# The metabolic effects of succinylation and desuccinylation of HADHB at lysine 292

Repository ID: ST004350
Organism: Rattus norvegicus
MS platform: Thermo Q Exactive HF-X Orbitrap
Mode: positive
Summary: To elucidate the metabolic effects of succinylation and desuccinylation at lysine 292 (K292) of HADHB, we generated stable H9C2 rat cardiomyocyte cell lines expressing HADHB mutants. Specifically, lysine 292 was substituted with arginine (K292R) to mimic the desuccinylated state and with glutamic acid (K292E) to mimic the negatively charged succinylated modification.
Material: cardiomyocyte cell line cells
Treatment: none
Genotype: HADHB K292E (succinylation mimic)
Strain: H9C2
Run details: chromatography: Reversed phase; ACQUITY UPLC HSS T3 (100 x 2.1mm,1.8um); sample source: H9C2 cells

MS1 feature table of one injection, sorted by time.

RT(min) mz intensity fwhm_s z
2.55 143.034 1.9e6 18 -
2.55 332.711 1.6e6 5 -
2.55 659.336 1.5e6 5 2
2.55 375.018 1.4e6 14 -
2.55 440.241 1.3e6 4 -
2.55 379.545 1.1e6 12 -
2.55 613.762 9.2e5 5 -
2.56 407.228 5.4e6 4 1
2.56 495.222 2.2e6 5 -
2.56 367.198 2.0e6 5 2
2.56 411.227 1.8e6 7 3
2.56 411.726 1.6e6 5 -
2.56 376.735 9.0e5 5 -
2.58 348.070 1.5e6 16 -
2.58 390.223 1.5e6 4 -
2.58 336.209 1.3e6 3 -
2.58 466.232 1.2e6 5 -
2.58 312.682 1.0e6 11 -
2.59 314.705 4.2e6 5 2
2.59 330.841 3.1e6 4 -
2.59 279.684 2.0e6 5 -
2.59 518.609 1.5e6 6 -
2.59 187.144 1.2e6 5 -
2.59 295.669 1.2e6 3 -
2.59 286.674 9.3e5 6 -
2.60 373.965 6.2e6 5 2
2.60 201.110 1.7e6 9 -
2.60 356.453 1.0e6 6 -
2.60 374.536 8.9e5 4 -
2.61 374.217 5.2e6 5 1
2.61 491.252 2.8e6 5 3
2.61 498.283 2.2e6 5 3
2.61 372.219 2.1e6 5 2
2.61 510.453 2.0e6 8 -
2.61 385.245 1.4e6 5 -
2.61 354.210 1.4e6 14 -
2.61 390.170 1.4e6 5 -
2.61 267.043 1.3e6 8 -
2.61 312.849 1.0e6 10 -
2.61 386.241 9.7e5 3 -
2.61 282.171 9.4e5 5 -
2.63 321.131 5.5e6 5 1
2.63 510.052 3.8e6 4 -
2.63 510.249 2.8e6 6 -
2.63 504.285 2.1e6 5 -
2.63 286.423 2.0e6 6 -
2.63 362.224 1.8e6 6 -
2.63 358.202 1.6e6 6 -
2.63 510.652 1.4e6 5 -
2.63 277.498 1.4e6 8 -
2.63 388.204 1.1e6 6 -
2.63 223.884 9.4e5 9 -
2.63 329.171 9.2e5 3 -
2.64 213.143 4.8e6 9 3
2.64 405.948 3.2e6 5 -
2.64 584.796 2.4e6 5 2
2.64 428.749 2.0e6 4 2
2.64 540.928 1.4e6 4 -
2.64 513.788 1.2e6 3 -
2.64 171.113 1.2e6 6 -
2.64 401.286 1.1e6 3 -
2.64 387.223 1.1e6 5 -
2.65 120.081 7.5e6 11 -
2.65 319.211 2.9e6 10 2
2.65 406.198 2.9e6 5 -
2.65 201.148 2.3e6 5 -
2.65 237.130 2.1e6 4 -
2.65 402.235 1.9e6 5 -
2.65 478.268 1.5e6 6 -
2.65 546.976 1.5e6 4 -
2.65 579.598 1.4e6 5 -
2.65 390.199 1.4e6 3 -
2.65 215.089 1.4e6 5 -
2.65 391.693 1.3e6 4 -
2.65 436.145 1.3e6 9 -
2.65 270.193 9.9e5 6 -
2.65 307.161 8.9e5 4 -
2.66 281.842 2.4e6 5 -
2.66 410.481 1.9e6 5 2
2.66 410.731 1.8e6 5 -
2.66 350.712 1.6e6 4 -
2.66 247.653 1.6e6 5 -
2.66 609.307 1.5e6 5 -
2.66 121.065 1.1e6 61 -
2.68 268.826 7.5e6 5 3
2.68 402.736 4.0e6 5 2
2.68 380.217 2.6e6 6 -
2.68 284.830 2.6e6 5 3
2.68 409.232 2.3e6 5 3
2.68 623.323 2.1e6 5 -
2.68 412.229 1.3e6 8 -
2.68 259.171 1.3e6 4 -
2.68 408.216 1.1e6 4 -
2.68 264.181 9.0e5 5 -
2.69 568.324 4.1e6 5 2
2.69 181.084 3.5e6 6 -
2.69 361.213 2.1e6 5 -
2.69 760.389 2.0e6 5 3
2.69 495.736 1.9e6 5 -
2.69 295.185 1.6e6 8 -
